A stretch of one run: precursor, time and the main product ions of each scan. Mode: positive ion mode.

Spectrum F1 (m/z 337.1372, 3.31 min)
25-100%	335.182
5-25%	97.063 105.033 119.051 127.038 128.064 133.101 151.036 187.045 193.075 199.116 204.053 217.073 219.056 220.970 221.076 229.073 233.077 239.151 245.143 247.086 300.191 311.088 317.102 321.233 322.196 324.137 327.226

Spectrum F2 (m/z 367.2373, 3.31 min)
25-100%	365.136
5-25%	251.127 309.168 365.196
0-5%	252.125 291.159

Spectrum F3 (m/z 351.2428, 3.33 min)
25-100%	95.091 96.995 121.062 121.099 122.097 155.109 161.056 179.109 189.089 191.106 193.124 195.102 229.097 231.151 235.096 249.147 253.183 258.120 262.106 269.167 289.171 295.026 304.176 313.058 332.154 334.302 349.163 349.201

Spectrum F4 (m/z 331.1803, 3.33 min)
25-100%	105.034 149.060
5-25%	89.035 106.037 107.091 115.056 137.060 141.080 143.067 144.095 151.076 152.084 167.085 173.057 178.997 181.064 189.091 200.088 206.166 212.067 225.104 227.109 253.121 281.120 285.106 287.134 298.166 313.147

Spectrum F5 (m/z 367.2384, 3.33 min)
25-100%	365.135
5-25%	251.125 365.193
0-5%	252.128 309.169

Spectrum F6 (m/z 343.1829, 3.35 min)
25-100%	105.034 163.075
5-25%	164.079
0-5%	106.036 161.139 301.139

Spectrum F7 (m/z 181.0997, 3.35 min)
25-100%	105.033 123.044
5-25%	117.068 124.052 125.058 138.102 141.988 145.133 147.046 153.093 162.016 163.074 163.130 164.079 165.134 179.048 179.069
0-5%	106.036 107.079 113.959 137.099 139.072 141.958 156.141 157.950

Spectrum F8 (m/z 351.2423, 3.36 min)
25-100%	93.047 109.068 209.068 235.093 277.105 289.131 307.141 333.178 335.177 349.168 349.198
5-25%	105.038 105.070 163.077 178.084 183.101 193.116 198.051 201.141 221.115 259.086 260.136 267.090 271.153 293.137 305.172 308.079 308.145

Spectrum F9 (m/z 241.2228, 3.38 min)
25-100%	95.084 107.087 111.083 121.100 123.048 123.116 141.090 157.980 161.094 163.076 181.118 181.204 184.095 192.070 197.889 201.117 202.084 205.122 207.143 209.116 209.154 218.057 219.048 220.096 220.122 225.141 237.058 239.095

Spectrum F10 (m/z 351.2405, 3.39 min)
25-100%	95.083 97.067 109.030 133.076 135.090 139.057 160.993 165.131 179.109 186.132 195.052 209.076 221.124 232.086 235.098 237.049 243.133 260.162 277.128 289.141 293.137 295.104 307.145 309.148 318.171 331.199 349.160 349.204

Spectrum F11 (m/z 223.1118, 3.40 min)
25-100%	107.087 117.004 129.092 131.047 135.083 145.066 146.066 147.082 149.092 151.041 159.965 162.097 165.073 165.118 178.129 181.060 183.101 184.090 202.095 203.024 205.117 207.029 207.138 213.089 215.020 218.042 219.030 221.056

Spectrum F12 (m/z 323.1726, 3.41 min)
25-100%	125.095 128.982 135.047 151.072 172.094 180.084 183.101 184.111 193.160 195.094 208.146 211.072 223.093 229.151 236.942 262.128 263.166 265.011 265.102 267.155 267.275 268.091 269.160 286.100 289.148 303.144 307.205 321.170

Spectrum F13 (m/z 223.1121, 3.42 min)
25-100%	99.044 109.062 111.085 117.090 121.099 123.043 135.118 137.094 139.005 145.016 147.080 149.100 163.113 167.073 180.095 181.022 182.999 187.145 189.038 195.091 200.972 205.082 205.122 207.128 208.063 209.094 216.030 221.130

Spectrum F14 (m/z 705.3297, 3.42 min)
25-100%	181.049 343.102 365.137
5-25%	129.105 137.060 140.047 153.052 182.054 191.104 199.062 219.099 243.102 325.096 327.162 365.185 366.137
0-5%	110.075 111.089 328.093 454.661 488.263 578.219 632.999 649.147 651.520 656.381 679.400 684.050

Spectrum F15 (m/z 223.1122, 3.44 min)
25-100%	91.057 97.968 107.046 109.100 113.061 116.059 125.096 125.132 133.101 137.097 143.934 151.068 167.073 173.062 177.111 178.097 179.108 179.141 184.055 185.046 185.100 201.042 207.101 207.135 210.101 215.026 219.112 221.130

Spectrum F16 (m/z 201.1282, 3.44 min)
25-100%	101.060 111.045 129.054
5-25%	105.029 106.018 109.068 112.047 115.076 121.101 127.076 129.952 137.052 139.113 141.052 147.063 155.067 155.108 156.104 157.121 167.103 172.078 178.965 181.100 181.121 183.097 185.116 191.071 198.141

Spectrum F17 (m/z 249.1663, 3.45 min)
25-100%	109.097 110.064 128.059 148.939 176.067 177.159 183.096 191.093 195.158 198.048 201.048 202.061 206.071 209.076 221.100 226.232 230.037 231.099 232.075 235.079 239.230 247.125 247.174

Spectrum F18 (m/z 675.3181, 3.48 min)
25-100%	151.040 163.074 313.092 337.105 365.136
5-25%	105.073 120.084 137.059 147.043 177.095 181.054 191.106 237.156 265.082 269.160 327.153 335.175 338.114 343.096 366.138 466.067 495.477 497.954 512.806 527.638 527.684 560.303 569.201

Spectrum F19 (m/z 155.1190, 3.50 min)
25-100%	95.085 109.101 119.086 137.096
5-25%	93.071 94.072 96.092 99.041 99.078 100.079 101.060 106.993 107.085 110.109 110.983 111.047 113.062 113.961 121.101 127.110 131.054 133.054 133.074 135.118 137.134 138.099 140.058 142.058

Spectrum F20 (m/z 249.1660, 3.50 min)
25-100%	109.105 117.034 119.088 130.981 131.088 146.061 167.066 167.104 177.071 181.156 200.085 203.143 208.031 211.065 224.933 229.071 239.031 240.114 243.093 247.091

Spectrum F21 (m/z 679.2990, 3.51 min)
25-100%	337.104 365.135
5-25%	123.043 125.061 143.091 181.051 183.115 185.132 227.037 265.143 271.096 301.129 335.183 336.186 338.106 342.141 353.865 366.140 367.129 372.213 387.147 521.936 523.308 531.206 536.954 565.345 593.706 655.555

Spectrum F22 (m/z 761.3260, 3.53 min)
25-100%	181.048 205.084 343.104 401.158
5-25%	93.070 99.046 107.050 131.084 140.047 146.071 155.065 167.071 167.088 182.051 189.128 199.061 217.080 249.115 263.159 265.109 284.169 344.106 383.155 419.167 419.247 606.275 659.527 759.120

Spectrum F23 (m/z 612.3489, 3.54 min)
25-100%	107.049 283.169 307.168 379.190
5-25%	108.050 115.038 133.051 150.075 189.125 209.087 249.031 284.172 295.102 301.176 302.181 308.171 325.185 331.171 337.103 343.186 349.179 350.185 361.176 362.185 409.200 463.234 515.113 610.332

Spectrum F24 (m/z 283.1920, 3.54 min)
25-100%	107.049
5-25%	108.052 147.079 175.113 189.129 190.135 265.160
0-5%	91.054 134.071 171.119 230.070 265.263 266.151 266.216

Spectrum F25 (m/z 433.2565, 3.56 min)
25-100%	107.049 307.171 308.173 349.179
5-25%	103.057 108.053 121.066 131.048 133.062 141.089 143.083 145.067 147.083 149.060 173.061 173.096 187.115 190.190 213.131 245.139 317.115 323.189 335.182 350.105 361.178 362.183 379.187 431.207

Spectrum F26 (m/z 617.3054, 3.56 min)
25-100%	107.050 119.085 123.079 125.063 133.065 153.068 166.096 167.070 235.097 235.138 261.096 263.150 314.939 321.187 330.189 337.104 361.963 384.223 405.183 432.933 450.258 504.305 526.196 536.987 547.482 564.074 615.183 615.242

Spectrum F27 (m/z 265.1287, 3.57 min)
25-100%	115.054 173.060 190.063 205.087 217.086
5-25%	117.070 126.050 128.061 131.049 144.054 144.903 145.063 147.044 155.058 156.058 160.053 174.063 175.080 187.077 191.063 203.070 206.089 207.092 215.074 218.092 219.103 223.096 235.096

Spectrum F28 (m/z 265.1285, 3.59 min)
25-100%	145.067 173.060 174.066 203.067 205.087 217.085
5-25%	102.047 113.061 115.054 117.071 123.045 128.061 130.040 139.033 143.052 148.046 163.063 190.063 193.099 193.124 204.074 206.089 223.096 245.243 249.150 255.044 263.126 263.243

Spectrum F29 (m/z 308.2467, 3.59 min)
25-100%	94.062 105.062 117.070 119.062 122.061 123.043 123.061 127.036 129.072 134.071 136.073 137.081 148.079 149.141 162.123 166.037 167.115 180.127 183.072 190.122 192.137 197.132 247.072 249.150 257.136 280.198 289.131 290.206

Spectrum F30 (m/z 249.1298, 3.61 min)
25-100%	107.049 159.117 160.066 175.069 186.064 202.123 203.074 232.071 233.044 236.113 240.062 247.103

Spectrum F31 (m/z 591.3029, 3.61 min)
25-100%	365.135
5-25%	107.051 131.047 133.067 149.056 153.059 175.103 210.147 249.108 249.147 259.159 272.156 307.692 338.108 363.180 365.191 366.141 367.137 367.170 374.222 380.161 446.133 492.176 495.105 513.824 519.309 521.314 540.360

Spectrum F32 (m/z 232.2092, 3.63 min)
25-100%	106.087 171.139
5-25%	99.984 109.105 133.103 138.106 145.107 147.116 148.065 150.068 153.098 159.085 172.147 174.055 178.060 185.062 187.075 197.015 199.077 209.045 213.002 213.120 214.179 216.059 217.080 222.091 225.055 227.064

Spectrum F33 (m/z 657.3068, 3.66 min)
25-100%	181.050 343.103
5-25%	131.087 133.066 140.049 149.062 159.081 171.065 182.053 195.135 199.061 215.106 315.161 321.146 339.159 344.106 363.162 365.133 654.402
0-5%	137.096 298.150 317.168 345.163 393.223 402.135 453.660 524.309 535.366

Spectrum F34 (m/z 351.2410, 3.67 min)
25-100%	135.113 195.124 265.108 349.201
5-25%	105.034 105.069 151.109 165.054 185.114 199.068 209.151 221.127 231.072 246.153 249.188 259.172 265.179 266.151 291.159 295.197 299.200 306.201 315.188 317.177 349.116 349.265

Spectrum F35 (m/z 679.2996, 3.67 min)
25-100%	337.105 365.135 366.139
5-25%	125.058 167.107 182.053 193.124 197.112 211.145 245.151 284.186 335.174 338.107 367.137 379.219 401.729 409.312 416.896 434.025 438.259 445.251 452.797 479.294 500.116 500.236 525.644 572.334 647.281

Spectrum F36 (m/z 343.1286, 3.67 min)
25-100%	105.033 163.075
5-25%	164.078
0-5%	141.094 187.085 305.217

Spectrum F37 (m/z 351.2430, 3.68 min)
25-100%	110.980 149.131 231.066 239.055 263.072 263.098 266.096 277.181 305.171 317.158 317.207 349.164 349.197
5-25%	140.078 152.098 169.117 181.086 195.102 219.050 224.027 233.077 235.094 241.073 247.092 249.153 287.156 315.201 348.701

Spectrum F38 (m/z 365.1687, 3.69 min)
25-100%	195.100
5-25%	105.036 105.072 126.099 129.091 144.117 145.023 155.107 164.083 165.123 167.104 193.096 193.124 201.113 210.104 215.110 225.102 232.110 243.098 260.249 270.139 277.111 279.157 291.200 328.223 345.226 363.138 363.183

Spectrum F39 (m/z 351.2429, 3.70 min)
25-100%	125.097 133.106 153.022 205.202 224.069 263.092 288.148 289.080 332.222 349.155 349.199
5-25%	149.024 161.127 163.116 177.011 193.121 204.983 207.051 221.130 225.127 240.182 243.130 245.065 258.142 263.185 280.711 286.093 317.113

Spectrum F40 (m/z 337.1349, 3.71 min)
25-100%	335.182
5-25%	161.097 163.111 164.019 177.058 183.088 190.064 193.014 194.095 196.103 209.114 217.083 225.136 234.095 235.063 237.116 240.065 243.143 247.069 250.067 257.245 268.081 275.123 289.085 299.210 320.101 321.197 325.054

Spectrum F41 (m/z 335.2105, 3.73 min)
25-100%	105.033 113.059 125.099 149.062 150.063 151.065 159.011 166.011 171.101 177.053 200.072 212.091 223.044 227.112 233.111 236.089 237.058 245.084 246.037 249.075 267.089 269.127 275.159 276.182 279.144 279.167 305.103 333.164

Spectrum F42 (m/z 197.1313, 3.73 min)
25-100%	91.055 155.016
5-25%	94.049 97.990 105.032 105.068 111.114 116.999 121.108 122.068 133.053 163.038 163.099 167.043 167.979 176.073 177.122 179.109 183.174

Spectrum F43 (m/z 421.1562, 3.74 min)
25-100%	222.056
5-25%	223.060 224.050 240.068
0-5%	246.059

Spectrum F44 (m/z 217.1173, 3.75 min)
25-100%	91.054 155.016 200.075
5-25%	109.101 128.064 133.096 141.085 142.078 156.018 157.019 195.013 196.092 201.078 202.067 204.058
0-5%	158.125 173.039 181.132 181.153 183.104 191.993 199.147 201.110 207.971 215.075

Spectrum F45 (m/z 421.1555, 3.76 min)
25-100%	222.056
5-25%	99.040 135.081 155.104 163.119 169.081 191.101 195.102 213.122 217.048 221.117 222.963 224.049 225.107 231.120 237.046 240.069 252.071 276.149 293.208 301.222 311.101 326.115 328.090 328.165 344.204 347.179 419.231

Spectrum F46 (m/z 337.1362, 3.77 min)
25-100%	335.182
5-25%	97.100 103.053 105.032 111.005 113.963 120.064 121.086 141.111 149.101 151.073 166.080 166.086 185.092 199.020 207.149 222.082 237.058 247.108 277.088 281.154 290.172 317.176 321.105 322.214 329.117 332.886 333.296

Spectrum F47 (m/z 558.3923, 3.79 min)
25-100%	215.127 523.312 541.323
5-25%	99.046 105.068 107.088 143.130 149.097 194.994 216.129 219.056 225.034 233.067 259.153 267.169 337.105 347.212 349.173 381.006 428.270 433.147 434.071 445.688 452.670 485.280 507.273 521.268 556.117

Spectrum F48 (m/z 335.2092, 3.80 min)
25-100%	105.032 123.081 123.116 149.061 150.062 175.114 178.094 179.048 194.084 208.002 218.077 230.112 237.159 239.969 241.165 245.155 256.073 265.218 271.101 272.074 277.133 278.142 281.080 291.186 299.093 325.681 333.082 333.168

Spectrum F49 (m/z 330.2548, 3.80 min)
25-100%	149.060 209.118 295.191
5-25%	97.067 105.034 107.053 125.061 128.118 144.143 153.053 162.062 163.111 171.039 181.120 183.098 197.118 203.049 219.138 227.070 230.166 265.134 277.176 281.077 282.011 290.085 292.688 293.179 296.192

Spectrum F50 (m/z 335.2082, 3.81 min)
25-100%	100.073 104.056 104.981 105.032 106.035 106.071 149.059 150.063 151.070 165.164 168.064 181.062 184.092 193.130 208.944 211.128 219.065 223.097 275.162 281.207 283.084 299.131 304.148 306.124 311.084 311.235 318.243 326.162

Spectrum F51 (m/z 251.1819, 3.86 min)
25-100%	104.932 109.107 127.074 135.076 137.130 139.115 150.126 172.122 178.997 193.066 193.088 206.114 209.091 217.048 233.157 235.140 235.167 240.142 249.105 249.148
5-25%	176.119

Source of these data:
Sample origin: Homo sapiens
Mass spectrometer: maXis
Preparation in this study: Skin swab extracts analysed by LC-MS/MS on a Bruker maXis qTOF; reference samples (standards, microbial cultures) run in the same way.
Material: skin swab
Data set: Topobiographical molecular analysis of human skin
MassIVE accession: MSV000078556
